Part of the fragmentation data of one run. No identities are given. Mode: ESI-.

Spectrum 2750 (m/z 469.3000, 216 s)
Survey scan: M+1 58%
87.965, 50
135.029, 50
184.079, 100
215.109, 50
231.053, 50
267.071, 50

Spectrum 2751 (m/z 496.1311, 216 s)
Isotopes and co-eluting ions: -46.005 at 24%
89.966, 25
92.926, 25
94.924, 25
110.060, 25
135.029, 50
136.040, 50
140.973, 50
193.966, 25
195.973, 25
202.048, 25
246.065, 25
246.972, 25
246.989, 25
267.071, 100
267.089, 50
268.098, 25
293.072, 25
300.009, 50
300.981, 25
352.984, 50
360.100, 75
361.084, 25
361.098, 25
409.979, 25
469.272, 25
469.300, 25
469.318, 25

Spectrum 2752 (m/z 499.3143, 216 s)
72.941, 50
87.970, 50
89.970, 50
96.006, 50
110.030, 50
123.946, 50
140.971, 75
142.969, 75
144.966, 50
154.005, 25
171.044, 50
193.970, 50
193.983, 25
194.973, 25
195.981, 75
197.974, 75
248.976, 25
249.979, 25
250.969, 50
267.062, 25
283.235, 75
284.234, 25
301.964, 25
301.979, 25
302.985, 25
303.984, 100
305.979, 50
354.988, 50
356.981, 75
360.094, 50
380.247, 50
380.266, 50
389.140, 50
407.998, 50
461.021, 50
462.981, 50

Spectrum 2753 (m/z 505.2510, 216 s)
130.082, 100
154.014, 50
244.109, 50
260.072, 100
283.226, 50
283.240, 100
380.255, 50
398.251, 50
461.253, 50
469.288, 50
469.306, 50
499.304, 50

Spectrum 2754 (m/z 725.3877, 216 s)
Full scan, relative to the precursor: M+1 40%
293.055, 7
431.008, 7
505.246, 14
725.387, 100

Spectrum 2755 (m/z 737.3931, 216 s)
92.926, 6
687.538, 6
725.402, 23
726.390, 6
735.065, 6
737.399, 100

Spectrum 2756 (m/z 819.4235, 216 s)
725.383, 40
737.334, 20
737.387, 100
817.577, 20
819.422, 100

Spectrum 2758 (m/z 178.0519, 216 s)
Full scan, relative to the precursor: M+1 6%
77.036, 100

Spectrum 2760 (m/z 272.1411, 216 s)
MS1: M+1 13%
41.998, 100
42.003, 33
82.018, 33
91.055, 100
94.922, 33
151.083, 33
194.028, 67

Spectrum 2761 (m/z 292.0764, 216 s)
92.025, 33
124.053, 33
135.029, 100
174.023, 33
201.039, 33
249.067, 33
292.077, 33

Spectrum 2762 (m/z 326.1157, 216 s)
41.997, 10
70.946, 20
70.952, 10
87.974, 20
92.925, 10
94.928, 20
135.031, 10
140.973, 10
163.032, 10
193.063, 20
194.062, 20
206.069, 10
207.064, 10
208.091, 20
236.060, 10
236.082, 100

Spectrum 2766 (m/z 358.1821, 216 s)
42.002, 40
72.941, 20
72.989, 40
74.019, 40
87.961, 20
87.969, 40
87.978, 40
89.974, 60
92.925, 20
94.921, 40
108.920, 20
116.069, 40
125.941, 40
125.947, 20
142.975, 80
144.956, 20
144.972, 40
148.863, 20
149.043, 20
150.052, 20
157.072, 40
179.079, 20
223.176, 20
248.097, 20
250.191, 20
252.094, 20
262.184, 20
263.174, 100
280.202, 60
285.069, 20
296.086, 20
308.136, 60
312.187, 80
324.182, 80

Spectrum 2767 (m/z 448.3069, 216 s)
74.025, 100
135.026, 7
144.972, 7
197.970, 7
371.047, 11
386.301, 7
413.263, 7

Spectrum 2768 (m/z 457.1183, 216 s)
321.081, 17
448.308, 100
449.308, 7

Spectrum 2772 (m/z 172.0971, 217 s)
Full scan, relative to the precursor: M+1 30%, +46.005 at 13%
41.001, 12
58.030, 12
82.066, 36
130.086, 100

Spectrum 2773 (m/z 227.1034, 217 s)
41.994, 33
72.943, 67
78.954, 33
92.930, 100
94.016, 67
94.924, 67
130.094, 67
208.947, 33

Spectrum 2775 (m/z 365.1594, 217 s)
71.012, 9
80.963, 38
120.975, 9
134.974, 9
135.036, 19
157.030, 28
194.973, 19
229.054, 100

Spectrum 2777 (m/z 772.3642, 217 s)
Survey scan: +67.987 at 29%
78.958, 18
263.227, 18
350.263, 18
417.252, 18
432.238, 53
550.551, 18
605.651, 18
643.011, 18
660.635, 18
685.507, 18
728.278, 18
728.346, 100
729.325, 35
737.228, 18

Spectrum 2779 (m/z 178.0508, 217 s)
77.036, 100

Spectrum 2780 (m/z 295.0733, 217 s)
41.998, 50
74.026, 100
97.042, 25
111.055, 50
119.049, 50
144.041, 25
146.864, 25
155.038, 50
160.070, 25
174.059, 50
174.070, 25
202.074, 25
217.101, 50
249.085, 25

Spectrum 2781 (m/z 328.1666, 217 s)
70.945, 27
72.940, 13
75.007, 27
85.031, 13
87.971, 100
89.970, 27
92.923, 13
92.930, 13
96.957, 40
106.917, 13
108.921, 13
123.942, 13
125.941, 13
135.033, 27
140.976, 40
142.972, 27
164.032, 13
171.147, 13
193.982, 13
217.086, 13
223.953, 13
267.011, 13

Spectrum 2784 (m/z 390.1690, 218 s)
89.970, 33
92.925, 33
116.042, 33
123.053, 33
130.084, 100
135.038, 67
138.050, 67
140.980, 67
144.970, 33
146.869, 33
152.076, 33
157.079, 33
170.028, 67
179.079, 100
191.080, 33
195.969, 67
223.107, 33
226.137, 33
227.136, 67
229.062, 33
240.165, 67
261.123, 33
274.142, 33
274.165, 67
293.065, 33
308.137, 67
328.162, 33
360.159, 100
390.164, 67

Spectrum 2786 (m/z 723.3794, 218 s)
92.923, 20
302.152, 20
326.774, 20
439.101, 20
518.599, 20
530.263, 60
530.293, 20
560.273, 100
579.283, 20
613.265, 20

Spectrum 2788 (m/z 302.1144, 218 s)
70.946, 16
72.943, 6
87.971, 22
89.969, 11
92.927, 4
94.925, 5
100.010, 6
135.031, 100
267.073, 34

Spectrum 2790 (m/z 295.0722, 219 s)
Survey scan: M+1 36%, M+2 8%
74.027, 100
93.035, 50
99.061, 50
111.055, 50
119.049, 100
131.036, 50
133.061, 50
148.078, 50
217.109, 50

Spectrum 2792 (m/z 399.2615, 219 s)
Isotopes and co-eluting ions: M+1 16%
74.024, 100
100.003, 33
114.056, 33
115.083, 33
130.078, 33
131.081, 33
143.118, 67
211.149, 33
213.124, 33
255.089, 33
256.208, 33
355.250, 33
355.258, 67
355.288, 67

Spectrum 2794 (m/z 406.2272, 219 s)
80.970, 32
87.970, 8
101.002, 8
106.920, 8
119.048, 8
135.026, 8
193.980, 16
207.044, 24
231.059, 8
237.219, 16
241.009, 8
242.022, 8
253.145, 8
264.067, 8
280.255, 16
292.200, 8
298.022, 16
298.146, 8
324.244, 16
366.135, 8
369.982, 8
370.039, 8
370.964, 8
370.991, 24
371.034, 8
406.221, 100

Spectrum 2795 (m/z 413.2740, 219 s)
80.962, 33
88.032, 33
130.086, 100
131.073, 33
131.086, 33
135.033, 100
140.968, 33
144.968, 67
195.981, 67
197.971, 33
237.215, 33
254.163, 33
255.087, 100
255.228, 33
324.251, 67
369.258, 33
371.043, 33
406.227, 67
413.272, 100

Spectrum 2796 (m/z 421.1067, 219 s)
130.092, 33
131.080, 33
321.079, 100
321.096, 33
324.249, 33

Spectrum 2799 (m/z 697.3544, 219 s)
87.965, 5
91.968, 5
96.972, 5
115.039, 9
115.047, 5
142.974, 14
144.967, 9
193.970, 5
195.973, 19
197.975, 9
246.985, 5
301.157, 5
411.974, 5
419.255, 5
428.964, 5
445.182, 5
463.199, 5
491.458, 5
517.972, 5
519.970, 5
519.992, 5
545.515, 5
571.985, 5
581.284, 5
581.314, 5
680.051, 5
697.345, 100

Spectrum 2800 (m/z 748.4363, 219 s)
140.971, 10
193.974, 10
445.985, 10
498.319, 10
625.322, 10
697.301, 10
697.364, 100
698.362, 10
704.264, 10

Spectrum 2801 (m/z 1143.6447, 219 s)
697.341, 5
697.379, 2
748.414, 5
1140.085, 5
1143.655, 100

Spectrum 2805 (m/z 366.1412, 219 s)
74.029, 50
107.043, 50
119.049, 50
206.046, 50
248.075, 100
306.063, 50
328.215, 100

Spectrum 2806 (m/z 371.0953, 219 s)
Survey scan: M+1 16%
101.003, 5
119.051, 9
163.038, 6
207.044, 25
247.040, 2
264.044, 40
371.091, 100

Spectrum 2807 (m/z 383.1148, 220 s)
101.009, 3
119.051, 14
163.036, 5
181.049, 3
207.048, 25
264.041, 54
265.054, 3
371.091, 100

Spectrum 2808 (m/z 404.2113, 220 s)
119.049, 25
140.975, 12
145.029, 38
163.038, 12
191.969, 12
197.033, 12
207.050, 38
222.995, 12
223.020, 12
241.013, 25
241.028, 12
264.037, 38
264.055, 25
298.000, 12
298.036, 12
298.058, 12
322.227, 12
360.222, 12
371.093, 100
404.210, 25

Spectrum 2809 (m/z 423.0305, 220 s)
119.051, 33
135.041, 33
155.043, 33
159.966, 33
181.053, 33
189.934, 33
241.015, 33
363.092, 33
371.088, 33
387.050, 33
405.038, 67
405.066, 100
405.075, 67
423.029, 67

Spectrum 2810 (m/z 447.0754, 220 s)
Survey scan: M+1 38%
59.013, 4
89.967, 4
135.031, 4
142.967, 4
142.977, 9
144.968, 4
145.031, 27
163.034, 4
181.044, 4
189.064, 4
222.997, 9
237.018, 4
241.008, 4
241.074, 13
242.074, 4
247.084, 9
250.976, 9
252.972, 4
253.014, 4
281.008, 22
291.055, 4
301.979, 4
303.974, 4
313.134, 4
315.061, 9
326.992, 9
343.057, 9
359.069, 9
371.091, 4
371.112, 4
376.121, 4
387.050, 100
388.057, 9
411.189, 4
423.021, 4
447.071, 37

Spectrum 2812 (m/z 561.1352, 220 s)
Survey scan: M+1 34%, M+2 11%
135.031, 3
140.973, 2
142.970, 2
163.040, 2
181.045, 8
182.055, 2
193.979, 3
195.967, 2
195.983, 2
207.042, 2
248.970, 2
267.016, 2
286.228, 2
425.052, 2
454.084, 2
525.069, 2
543.058, 3
543.101, 3
559.375, 5
559.395, 2
561.141, 100

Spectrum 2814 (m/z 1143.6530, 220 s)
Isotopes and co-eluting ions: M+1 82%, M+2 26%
435.243, 1
561.134, 6
595.053, 1
595.101, 2
596.113, 1
682.533, 1
1140.007, 1
1143.640, 100

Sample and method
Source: Homo sapiens
Instrument: ABI Sciex 6600 TripleTOF
Study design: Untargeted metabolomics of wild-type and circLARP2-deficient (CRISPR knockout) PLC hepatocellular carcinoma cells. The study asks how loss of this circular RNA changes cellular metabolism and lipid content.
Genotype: circLARP2 knockout
Strain: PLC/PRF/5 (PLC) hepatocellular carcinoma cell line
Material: Cultured cells
Sample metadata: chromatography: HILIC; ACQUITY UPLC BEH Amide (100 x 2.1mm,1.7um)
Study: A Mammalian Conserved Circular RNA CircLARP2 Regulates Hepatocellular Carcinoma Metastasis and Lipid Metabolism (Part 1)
